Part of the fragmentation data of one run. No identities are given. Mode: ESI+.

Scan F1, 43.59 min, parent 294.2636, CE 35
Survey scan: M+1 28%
172.954:2 249.051:100 250.159:7

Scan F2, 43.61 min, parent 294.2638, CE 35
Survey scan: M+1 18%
173.022:2 249.002:100 250.149:10

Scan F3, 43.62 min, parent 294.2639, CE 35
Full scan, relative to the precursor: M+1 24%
173.128:2 249.032:100

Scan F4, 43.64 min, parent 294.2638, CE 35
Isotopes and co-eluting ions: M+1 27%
173.134:2 248.978:100 249.973:5

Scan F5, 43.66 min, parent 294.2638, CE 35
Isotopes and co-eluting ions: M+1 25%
173.055:2 249.042:100 250.113:10

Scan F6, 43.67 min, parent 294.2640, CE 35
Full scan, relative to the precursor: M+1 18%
172.994:3 249.044:100 250.071:7

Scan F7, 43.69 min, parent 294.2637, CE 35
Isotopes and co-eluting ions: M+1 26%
172.923:3 249.078:100 250.078:6

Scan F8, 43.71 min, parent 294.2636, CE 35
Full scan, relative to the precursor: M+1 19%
173.068:2 248.978:100 249.995:7

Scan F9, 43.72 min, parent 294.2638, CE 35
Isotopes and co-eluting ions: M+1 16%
172.994:3 249.002:100 250.010:9

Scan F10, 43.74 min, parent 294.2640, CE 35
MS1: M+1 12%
173.102:3 249.056:100 250.064:9

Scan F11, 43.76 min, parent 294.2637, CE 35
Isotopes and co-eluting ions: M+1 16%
173.063:2 249.009:100 250.043:8

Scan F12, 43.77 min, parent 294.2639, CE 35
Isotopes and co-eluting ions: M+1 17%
173.024:3 249.049:100 250.110:7

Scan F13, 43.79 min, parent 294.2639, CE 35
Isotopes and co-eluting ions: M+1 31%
173.030:2 249.026:100 249.985:7

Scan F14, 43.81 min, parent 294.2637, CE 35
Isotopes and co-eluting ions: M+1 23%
173.175:2 249.009:100 249.972:5

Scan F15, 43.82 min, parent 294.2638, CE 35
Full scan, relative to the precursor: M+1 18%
173.034:2 248.988:100 249.996:9

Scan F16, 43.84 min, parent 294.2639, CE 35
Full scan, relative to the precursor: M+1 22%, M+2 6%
173.123:3 248.976:100 250.067:8

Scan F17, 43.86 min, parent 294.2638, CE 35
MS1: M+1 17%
172.987:3 249.078:100 250.185:8

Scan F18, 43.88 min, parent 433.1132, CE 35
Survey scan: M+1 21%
287.075:100 288.078:1 415.122:3

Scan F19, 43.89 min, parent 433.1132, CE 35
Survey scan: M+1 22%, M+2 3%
287.032:100 288.092:1 415.135:2

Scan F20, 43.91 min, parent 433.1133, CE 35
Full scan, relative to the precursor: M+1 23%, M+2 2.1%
287.028:100 288.147:2 415.057:2

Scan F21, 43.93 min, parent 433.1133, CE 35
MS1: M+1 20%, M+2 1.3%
287.015:100 288.071:1 415.157:1

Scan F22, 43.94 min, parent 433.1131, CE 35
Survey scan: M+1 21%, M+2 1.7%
287.066:100 288.071:2

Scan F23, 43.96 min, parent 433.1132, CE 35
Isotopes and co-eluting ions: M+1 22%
287.041:100

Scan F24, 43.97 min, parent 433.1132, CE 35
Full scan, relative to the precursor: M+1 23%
287.089:100

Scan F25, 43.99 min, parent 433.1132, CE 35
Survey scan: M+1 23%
287.092:100 288.106:2

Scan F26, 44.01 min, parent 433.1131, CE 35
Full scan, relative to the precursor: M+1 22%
287.086:100 287.984:2

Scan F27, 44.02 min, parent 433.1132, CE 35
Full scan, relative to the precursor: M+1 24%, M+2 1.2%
287.071:100 415.170:1

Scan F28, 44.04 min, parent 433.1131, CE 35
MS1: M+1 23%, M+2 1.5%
287.070:100 288.089:2 415.127:1

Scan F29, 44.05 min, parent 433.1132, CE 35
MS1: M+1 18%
287.095:100 288.085:2 415.108:2

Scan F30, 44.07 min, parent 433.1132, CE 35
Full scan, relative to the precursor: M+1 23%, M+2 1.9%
287.073:100 288.060:2 415.018:1

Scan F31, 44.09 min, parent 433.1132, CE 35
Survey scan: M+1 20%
287.083:100 288.156:1 415.124:1

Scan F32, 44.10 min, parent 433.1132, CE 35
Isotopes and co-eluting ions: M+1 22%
287.082:100 288.135:1 415.146:2

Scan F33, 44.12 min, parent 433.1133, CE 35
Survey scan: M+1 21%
287.067:100 288.090:2 415.118:3

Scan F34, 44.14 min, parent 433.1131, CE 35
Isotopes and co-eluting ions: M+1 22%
287.088:100 415.111:4

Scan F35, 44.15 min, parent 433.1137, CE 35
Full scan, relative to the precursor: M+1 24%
287.080:100 287.963:2 415.166:5

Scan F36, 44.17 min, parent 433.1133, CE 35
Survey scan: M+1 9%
287.023:100 415.116:6 416.078:2

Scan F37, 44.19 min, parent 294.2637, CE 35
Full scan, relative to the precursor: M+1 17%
173.067:2 249.083:100 250.050:8

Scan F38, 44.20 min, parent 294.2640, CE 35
173.035:3 249.032:100 250.082:9

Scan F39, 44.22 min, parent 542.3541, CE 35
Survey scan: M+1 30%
282.174:1 345.188:18 363.067:9 406.841:1 415.013:7 425.265:1 430.465:1 441.804:1 460.162:4 461.215:3 469.017:2 478.400:2 479.450:1 485.316:2 489.036:3 491.401:2 497.042:8 498.220:2 507.216:100 507.890:1 509.046:2 522.859:2 525.057:12 526.049:1 531.908:5 533.392:1

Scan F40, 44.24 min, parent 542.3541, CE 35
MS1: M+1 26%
345.281:16 363.085:11 387.268:1 392.316:2 415.110:9 460.065:3 461.749:1 468.791:2 472.740:1 473.892:1 490.084:1 494.812:1 497.159:5 507.252:100 509.390:1 523.502:4 524.203:2 524.912:7 531.576:3 532.366:2 534.328:1

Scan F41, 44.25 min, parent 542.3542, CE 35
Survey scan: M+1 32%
345.229:10 363.100:9 415.134:6 461.287:2 462.388:1 481.013:1 483.022:1 489.455:1 497.246:3 507.187:100 515.499:1 523.265:1 524.507:2 525.206:4 531.949:3 532.742:2

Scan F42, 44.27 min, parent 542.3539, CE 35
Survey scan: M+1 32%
345.384:18 362.902:10 371.285:1 381.130:1 414.729:3 415.492:4 435.483:1 452.205:1 460.223:2 461.116:5 461.920:1 468.755:1 481.199:2 488.767:2 494.457:2 496.576:3 497.310:6 499.478:1 507.274:100 509.584:1 513.225:1 516.083:2 516.713:1 521.155:1 523.176:3 523.932:3 524.986:10 533.771:1

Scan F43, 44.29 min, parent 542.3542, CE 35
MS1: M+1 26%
324.809:2 345.220:16 358.946:2 361.427:2 363.012:12 415.038:7 423.065:2 451.481:2 452.921:2 460.083:6 461.410:7 470.380:2 472.963:2 478.577:3 479.813:2 480.848:2 483.572:2 495.123:4 496.275:2 497.161:5 506.720:16 507.349:100 510.254:2 522.785:3 523.732:2 524.735:8 525.424:3 531.570:2

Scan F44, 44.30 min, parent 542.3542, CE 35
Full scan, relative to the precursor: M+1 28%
345.251:13 363.169:7 387.434:1 411.073:1 414.508:2 415.282:4 450.934:2 460.287:1 461.289:8 462.199:2 477.249:1 480.710:3 494.960:2 497.162:3 504.477:1 507.202:100 516.616:1 524.366:4 525.113:4 532.699:1

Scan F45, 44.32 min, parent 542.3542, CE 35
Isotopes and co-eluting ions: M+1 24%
345.221:19 361.170:1 362.906:12 377.315:1 413.347:1 415.047:6 452.377:3 456.664:1 458.876:1 459.742:2 461.372:14 462.237:2 464.295:1 467.507:3 475.174:2 481.159:1 483.149:2 495.046:3 497.027:7 499.509:3 507.207:100 511.107:2 521.120:2 522.261:2 523.148:3 524.145:2 524.960:5 531.649:2

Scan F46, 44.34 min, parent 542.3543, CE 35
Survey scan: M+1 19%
345.304:15 362.975:12 379.344:2 398.093:2 415.132:9 433.032:2 443.781:2 451.222:3 453.363:4 459.330:2 460.473:2 461.301:32 462.182:10 473.843:2 481.186:2 481.953:4 487.338:3 489.002:2 494.952:6 496.967:5 503.780:3 504.926:3 507.234:100 510.687:3 523.034:6 524.186:10 525.160:7 531.892:7

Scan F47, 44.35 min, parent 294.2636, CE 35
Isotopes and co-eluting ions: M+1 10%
173.108:3 249.055:100 250.145:7

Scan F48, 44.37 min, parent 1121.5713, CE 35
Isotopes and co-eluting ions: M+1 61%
421.494:18 439.316:34 457.222:12 583.376:7 585.350:6 601.329:6 603.238:9 615.254:8 618.798:14 765.120:6 777.912:21 778.954:7 783.114:6 813.101:7 858.055:6 877.947:31 878.902:11 890.034:23 891.010:11 926.118:5 940.583:5 956.952:6 959.945:5 975.229:21 989.891:100 990.883:19 1015.126:8 1102.298:9

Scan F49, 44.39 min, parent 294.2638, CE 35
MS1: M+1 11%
173.077:3 248.997:100 250.104:9

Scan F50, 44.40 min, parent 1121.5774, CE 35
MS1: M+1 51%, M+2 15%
421.339:13 439.260:26 457.201:17 579.566:5 583.475:6 600.779:9 603.090:8 615.191:10 619.207:5 665.887:5 677.961:5 764.950:6 765.957:11 778.020:25 782.763:8 790.074:6 794.388:6 877.913:27 889.928:35 891.011:5 941.155:6 957.220:7 959.281:5 975.021:24 986.644:7 989.994:100 991.053:34 1069.201:5

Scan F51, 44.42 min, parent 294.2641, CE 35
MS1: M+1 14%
173.024:2 249.003:100 249.991:7

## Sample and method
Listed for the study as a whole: Lotus japonicus, blank sample
Instrument: LTQ-FT (Thermo Fisher Scientific)
Sample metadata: ecotype: MG-20; tissue: flower; organism: Lotus japonicus
Project: Lotus japonicus flower metabolite analysis
Repository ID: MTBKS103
